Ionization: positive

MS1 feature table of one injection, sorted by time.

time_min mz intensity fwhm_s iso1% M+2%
17.50 674.640 1.3e2 8 - -
17.50 702.553 1.2e2 20 - -
17.50 438.387 1.2e2 10 - -
17.50 650.629 1.2e2 3 - -
17.50 742.625 9.5e1 5 - -
17.50 429.323 9.5e1 4 - -
17.50 476.408 8.0e1 18 - -
17.50 793.568 7.7e1 4 - -
17.50 471.365 6.3e1 16 - -
17.50 743.618 5.6e1 4 - -
17.50 691.508 4.9e1 6 - -
17.50 367.314 4.4e1 7 - -
17.51 441.373 1.2e2 5 - -
17.51 689.530 1.2e2 6 - -
17.51 577.539 1.2e2 8 - -
17.51 659.562 1.1e2 3 - -
17.51 506.455 1.1e2 7 - -
17.51 495.460 1.1e2 11 - -
17.51 494.459 1.1e2 9 - -
17.51 683.582 8.1e1 8 - -
17.51 392.306 4.6e1 5 - -
17.51 336.295 4.4e1 6 - -
17.51 355.284 3.5e1 5 - -
17.52 521.471 1.3e2 38 - -
17.52 532.471 1.1e2 6 - -
17.52 544.469 9.5e1 4 - -
17.52 664.663 9.0e1 3 - -
17.52 716.566 7.8e1 8 - -
17.52 717.554 6.6e1 6 - -
17.52 381.324 6.2e1 6 - -
17.52 434.371 4.5e1 5 - -
17.53 535.491 1.2e2 12 - -
17.53 574.524 1.2e2 6 - -
17.53 657.556 9.6e1 4 - -
17.53 625.530 8.8e1 7 - -
17.53 726.619 8.7e1 6 - -
17.53 655.551 8.4e1 2 - -
17.53 719.549 5.6e1 5 - -
17.54 505.440 1.2e2 17 - -
17.54 561.510 1.1e2 7 - -
17.54 712.617 1.0e2 12 - -
17.54 394.344 7.1e1 10 - -
17.54 371.276 6.8e1 3 - -
17.54 715.596 6.4e1 5 - -
17.54 711.602 5.6e1 4 - -
17.55 654.570 1.1e2 4 - -
17.55 599.520 1.1e2 7 - -
17.55 558.477 1.0e2 6 - -
17.55 395.338 7.4e1 3 - -
17.55 486.397 7.3e1 5 - -
17.55 583.594 5.8e1 6 - -
17.55 541.545 4.6e1 7 - -
17.55 770.620 4.6e1 4 - -
17.55 523.491 1.3e2 9 - -
17.55 656.565 1.2e2 4 - -
17.55 575.516 1.1e2 7 - -
17.55 335.277 1.1e2 12 - -
17.55 619.582 1.0e2 11 - -
17.55 678.668 9.0e1 7 - -
17.55 512.510 8.4e1 23 - -
17.55 540.443 7.9e1 2 - -
17.55 672.634 7.1e1 4 - -
17.55 610.183 5.9e1 8 - -
17.55 661.484 5.7e1 5 - -
17.55 660.500 5.6e1 5 - -
17.56 662.641 1.1e2 3 - -
17.56 644.600 1.1e2 7 - -
17.56 655.565 1.0e2 8 - -
17.56 621.608 9.9e1 4 - -
17.56 461.382 9.9e1 5 - -
17.56 544.474 9.6e1 7 - -
17.56 451.392 9.4e1 5 - -
17.56 492.447 9.2e1 12 - -
17.56 539.520 9.2e1 3 - -
17.56 568.471 7.9e1 5 - -
17.56 102.091 6.8e1 13 - -
17.56 702.689 5.5e1 5 - -
17.56 368.304 5.4e1 10 - -
17.57 605.554 1.2e2 4 - -
17.57 607.579 1.0e2 4 - -
17.57 668.604 9.9e1 5 - -
17.57 639.545 9.5e1 4 - -
17.57 424.372 9.2e1 4 - -
17.57 790.598 6.2e1 4 - -
17.57 457.353 5.3e1 22 - -
17.57 788.589 5.3e1 3 - -
17.57 764.552 5.3e1 2 - -
17.57 402.294 5.3e1 5 - -
17.58 509.472 1.3e2 12 - -
17.58 591.555 1.1e2 5 - -
17.58 568.576 1.1e2 12 - -
17.58 439.394 8.0e1 7 - -
17.58 512.519 6.7e1 9 - -
17.58 760.596 5.2e1 5 - -
17.58 195.123 3.5e1 3 - -
17.59 517.443 1.1e2 6 - -
17.59 613.526 1.0e2 5 - -
17.59 497.479 6.7e1 8 - -
17.59 426.388 5.6e1 6 - -
17.59 422.372 5.3e1 4 - -
17.59 743.597 4.5e1 7 - -
17.59 367.323 3.4e1 4 - -
17.60 459.345 1.1e2 14 - -
17.60 751.531 8.1e1 5 - -
17.60 707.499 6.6e1 7 - -
17.60 462.401 6.1e1 3 - -
17.60 534.377 4.1e1 5 - -
17.60 817.646 4.1e1 4 - -
17.60 998.282 3.8e1 5 - -
17.61 105.955 1.1e2 14 - -
17.61 478.431 1.1e2 25 - -
17.61 464.420 1.0e2 5 - -
17.61 569.474 9.5e1 5 - -
17.61 425.366 9.5e1 8 - -
17.61 501.404 8.7e1 5 - -
17.61 399.314 8.2e1 5 - -
17.61 446.327 7.9e1 9 - -
17.61 402.289 7.0e1 15 - -
17.61 145.987 5.5e1 13 - -
17.61 795.544 4.7e1 6 - -
17.61 315.179 3.6e1 4 - -
17.61 415.300 1.1e2 19 - -
17.61 589.530 1.1e2 5 - -
17.61 555.465 8.8e1 5 - -
17.61 659.522 7.6e1 4 - -
17.61 661.505 6.8e1 3 - -
17.61 471.373 6.7e1 7 - -
17.61 666.682 5.9e1 8 - -
17.61 503.346 4.1e1 4 - -
17.62 534.493 1.2e2 8 - -
17.62 313.235 1.1e2 38 - -
17.62 686.582 1.1e2 6 - -
17.62 671.560 8.8e1 5 - -
17.62 691.526 6.8e1 3 - -
17.62 718.701 4.6e1 6 - -
17.63 429.316 1.1e2 16 - -
17.63 554.561 1.0e2 9 - -
17.63 459.348 1.0e2 4 - -
17.63 657.573 8.3e1 3 - -
17.63 690.675 7.8e1 4 - -
17.63 663.467 7.1e1 4 - -
17.63 215.124 6.2e1 12 - -
17.63 693.506 5.8e1 7 - -
17.63 591.398 5.7e1 9 - -
17.63 444.342 5.5e1 3 - -
17.63 821.591 4.9e1 6 - -
17.63 413.266 4.9e1 4 - -
17.63 865.646 4.8e1 5 - -
17.63 331.207 4.0e1 8 - -
17.64 662.647 1.3e2 4 - -
17.64 494.453 1.1e2 6 - -
17.64 489.336 1.1e2 8 - -
17.64 499.400 1.0e2 21 - -
17.64 732.607 7.8e1 5 - -
17.64 405.322 6.5e1 5 - -
17.65 603.535 1.3e2 4 - -
17.65 574.514 1.2e2 7 - -
17.65 473.367 1.2e2 6 - -
17.65 547.488 1.2e2 17 - -
17.65 533.368 9.3e1 6 - -
17.65 611.522 9.0e1 5 - -
17.65 669.582 8.5e1 8 - -
17.65 516.436 8.1e1 8 - -
17.65 399.298 6.9e1 4 - -
17.65 734.587 6.4e1 4 - -
17.65 630.480 5.3e1 4 - -
17.65 677.501 5.1e1 4 - -
17.65 694.509 4.7e1 5 - -
17.65 406.336 4.2e1 6 - -
17.65 301.161 3.8e1 4 - -
17.65 653.664 3.8e1 4 - -
17.66 630.584 1.2e2 10 - -
17.66 558.485 1.2e2 10 - -
17.66 778.239 9.4e1 3 - -
17.66 781.197 8.1e1 3 - -
17.66 462.396 6.2e1 5 - -
17.66 569.580 5.5e1 5 - -
17.66 725.596 5.3e1 6 - -
17.66 511.392 5.2e1 6 - -
17.66 505.310 4.6e1 6 - -
17.66 761.222 4.4e1 7 - -
17.66 777.233 1.1e2 5 - -
17.66 581.574 1.1e2 5 - -
17.66 595.592 1.0e2 7 - -
17.66 539.519 1.0e2 4 - -
17.66 467.427 9.9e1 7 - -
17.66 313.232 8.3e1 4 - -
17.66 689.544 8.0e1 5 - -
17.66 577.396 7.0e1 3 - -
17.66 436.375 6.5e1 5 - -
17.66 681.593 6.0e1 4 - -
17.66 774.229 5.5e1 8 - -
17.66 679.450 4.9e1 6 - -
17.66 718.720 4.9e1 8 - -
17.66 772.245 4.8e1 8 - -
17.66 775.230 4.6e1 4 - -
17.67 520.472 1.2e2 11 - -
17.67 527.435 1.1e2 16 - -
17.67 598.527 1.1e2 4 - -
17.67 504.443 9.2e1 10 - -
17.67 450.397 8.7e1 10 - -
17.67 322.296 8.7e1 10 - -
17.67 502.414 8.4e1 7 - -
17.67 696.608 8.1e1 9 - -
17.67 434.364 4.0e1 4 - -
17.67 773.249 3.8e1 2 - -
17.68 656.580 1.1e2 5 - -
17.68 589.543 1.0e2 6 - -
17.68 664.669 9.0e1 9 - -
17.68 393.312 7.3e1 7 - -
17.68 760.589 5.3e1 6 - -
17.68 381.317 5.2e1 8 - -
17.69 574.525 1.3e2 7 - -
17.69 577.536 1.3e2 6 - -
17.69 537.504 1.3e2 9 - -
17.69 478.425 1.2e2 9 - -
17.69 596.607 1.1e2 4 - -
17.69 660.639 1.1e2 9 - -
17.69 544.469 9.8e1 9 - -
17.69 623.617 8.9e1 5 - -
17.69 411.359 8.5e1 10 - -
17.69 397.345 7.9e1 18 - -
17.69 394.336 7.7e1 10 - -
17.69 704.546 5.9e1 6 - -
17.69 402.295 5.8e1 5 - -
17.69 542.557 4.1e1 4 - -
17.70 582.585 1.3e2 6 - -
17.70 605.562 1.3e2 4 - -
17.70 493.440 1.2e2 29 - -
17.70 690.664 9.3e1 9 - -
17.70 408.359 9.0e1 3 - -
17.70 368.306 5.9e1 4 - -
17.70 758.235 5.2e1 5 - -
17.70 739.615 4.7e1 5 - -
17.71 593.570 1.2e2 8 - -
17.71 530.450 9.9e1 3 - -
17.71 439.388 9.4e1 8 - -
17.71 672.542 9.0e1 11 - -
17.71 511.497 8.2e1 9 - -
17.71 683.590 7.5e1 9 - -
17.71 490.428 7.4e1 9 - -
17.71 460.363 7.0e1 4 - -
17.71 724.616 6.3e1 5 - -
17.71 525.410 5.9e1 4 - -
17.71 772.630 5.6e1 7 - -
17.71 597.622 5.1e1 3 - -
17.71 383.328 4.7e1 6 - -
17.71 413.274 3.5e1 4 - -
17.72 759.229 5.3e1 9 - -
17.72 755.646 5.0e1 7 - -
17.72 434.372 4.4e1 5 - -
17.72 720.723 4.3e1 6 - -
17.72 449.379 1.1e2 17 - -
17.72 664.656 1.1e2 10 - -
17.72 526.525 1.1e2 7 - -
17.72 676.653 1.0e2 7 - -
17.72 466.423 1.0e2 13 - -
17.72 489.337 7.8e1 3 - -
17.72 672.637 7.5e1 6 - -
17.72 740.638 7.2e1 7 - -
17.72 697.596 7.2e1 10 - -
17.72 663.630 7.0e1 7 - -
17.72 471.370 7.0e1 6 - -
17.72 790.594 6.2e1 6 - -
17.72 761.593 6.1e1 11 - -
17.72 754.630 6.0e1 5 - -
17.72 756.628 4.6e1 5 - -
17.72 426.394 4.3e1 10 - -
17.73 616.578 1.3e2 4 - -
17.73 452.402 1.1e2 15 - -
17.73 443.336 1.1e2 9 - -
17.73 467.423 1.0e2 7 - -
17.73 624.635 1.0e2 8 - -
17.73 335.281 1.0e2 7 - -
17.73 541.449 9.8e1 6 - -
17.73 685.583 9.3e1 10 - -
17.73 567.554 8.9e1 4 - -
17.73 405.316 6.9e1 8 - -
17.73 446.336 6.3e1 5 - -
17.73 725.637 5.0e1 4 - -
17.74 607.576 1.3e2 9 - -
17.74 473.366 1.2e2 5 - -
17.74 481.441 1.2e2 16 - -
17.74 451.396 1.1e2 11 - -
17.74 596.606 1.1e2 4 - -
17.74 438.384 1.1e2 9 - -
17.74 584.491 1.1e2 4 - -
17.74 453.408 1.1e2 13 - -
17.74 421.347 1.1e2 33 - -
17.74 447.359 1.0e2 19 - -
17.74 627.545 9.3e1 5 - -
17.74 431.331 9.1e1 4 - -
17.74 437.379 8.8e1 14 - -
17.74 391.289 8.5e1 7 - -
17.74 423.357 8.3e1 4 - -
17.74 625.526 8.3e1 6 - -
17.74 699.227 6.7e1 5 - -
17.74 716.561 6.6e1 5 - -
17.74 420.351 5.4e1 3 - -
17.74 763.533 5.3e1 9 - -
17.74 338.344 5.1e1 5 - -
17.74 412.377 4.2e1 12 - -
17.75 479.428 1.3e2 28 - -
17.75 597.510 1.1e2 4 - -
17.75 407.336 1.1e2 22 - -
17.75 554.554 1.1e2 8 - -
17.75 492.448 1.1e2 5 - -
17.75 643.559 1.0e2 4 - -
17.75 655.552 9.1e1 5 - -
17.75 408.352 8.4e1 3 - -
17.75 395.337 8.0e1 9 - -
17.75 474.385 7.8e1 10 - -
17.75 610.187 7.7e1 8 - -
17.75 746.580 7.7e1 3 - -
17.75 488.399 7.1e1 7 - -
17.75 624.515 6.4e1 3 - -
17.75 399.304 6.4e1 3 - -
17.75 403.301 4.4e1 6 - -
17.75 583.598 4.4e1 4 - -
17.75 730.703 4.1e1 5 - -
17.75 373.236 3.8e1 4 - -
17.75 406.328 3.7e1 4 - -
17.76 546.490 1.2e2 27 - -
17.76 577.539 1.2e2 4 - -
17.76 506.459 1.2e2 14 - -
17.76 461.380 1.1e2 8 - -
17.76 540.537 1.1e2 4 - -
17.76 657.566 1.0e2 5 - -
17.76 611.523 8.9e1 5 - -
17.76 719.556 6.9e1 3 - -
17.76 721.600 5.4e1 5 - -
17.76 673.648 4.9e1 7 - -
17.76 413.268 4.8e1 4 - -
17.76 355.289 4.4e1 5 - -
17.76 173.078 3.6e1 7 - -
17.76 511.383 3.4e1 3 - -
17.76 541.553 3.4e1 5 - -
17.77 465.408 1.3e2 39 - -
17.77 477.411 1.3e2 20 - -
17.77 475.395 1.2e2 48 - -
17.77 463.397 1.2e2 19 - -
17.77 629.538 1.2e2 6 - -
17.77 273.166 1.1e2 4 - -
17.77 217.105 1.1e2 38 - -
17.77 435.365 9.5e1 12 - -
17.77 669.571 9.4e1 4 - -
17.77 638.650 9.1e1 9 - -
17.77 380.324 8.8e1 5 - -
17.77 476.412 8.4e1 14 - -
17.77 526.537 7.6e1 4 - -
17.77 425.372 7.5e1 3 - -
17.77 215.126 6.5e1 7 - -
17.77 695.588 6.1e1 5 - -
17.77 354.287 5.3e1 11 - -
17.77 709.601 4.9e1 5 - -
17.77 537.409 4.6e1 3 - -
17.77 624.205 4.2e1 9 - -
17.77 560.506 1.3e2 8 - -
17.77 523.487 1.3e2 8 - -
17.77 409.350 1.1e2 23 - -
17.77 581.569 1.0e2 3 - -
17.77 555.462 1.0e2 7 - -
17.77 639.545 8.6e1 6 - -
17.77 540.443 8.0e1 9 - -
17.77 462.390 7.6e1 4 - -
17.77 516.443 7.5e1 3 - -
17.77 745.598 6.9e1 8 - -
17.77 448.378 6.1e1 12 - -
17.77 381.328 5.4e1 5 - -
17.77 906.264 3.8e1 5 - -
17.77 403.295 3.8e1 4 - -
17.78 642.561 1.2e2 5 - -
17.78 575.525 1.2e2 11 - -
17.78 501.411 1.1e2 6 - -
17.78 539.525 1.0e2 5 - -
17.78 408.357 8.3e1 4 - -
17.78 457.351 5.7e1 9 - -
17.79 533.478 1.3e2 10 - -
17.79 547.496 1.2e2 8 - -
17.79 619.575 1.1e2 6 - -
17.79 525.509 1.1e2 9 - -
17.79 422.365 6.7e1 5 - -
17.79 336.298 6.1e1 5 - -
17.79 402.290 5.0e1 6 - -
17.79 195.124 4.6e1 7 - -
17.82 104.010 1.2e2 2 - -
17.82 379.795 1.1e2 3 - -
17.82 416.793 1.0e2 2 - -
17.82 108.965 7.3e1 2 - -
17.83 137.969 6.6e1 6 - -
17.84 148.935 8.2e1 2 - -
17.86 130.010 1.2e2 10 - -
17.86 158.004 1.2e2 18 - -
17.86 199.983 1.1e2 7 - -
17.86 178.993 3.9e1 5 - -
17.87 398.762 5.1e1 3 - -
17.87 165.985 4.9e1 9 - -
17.88 285.856 1.2e2 3 - -
17.88 277.862 8.1e1 11 - -
17.88 274.859 3.4e1 5 - -
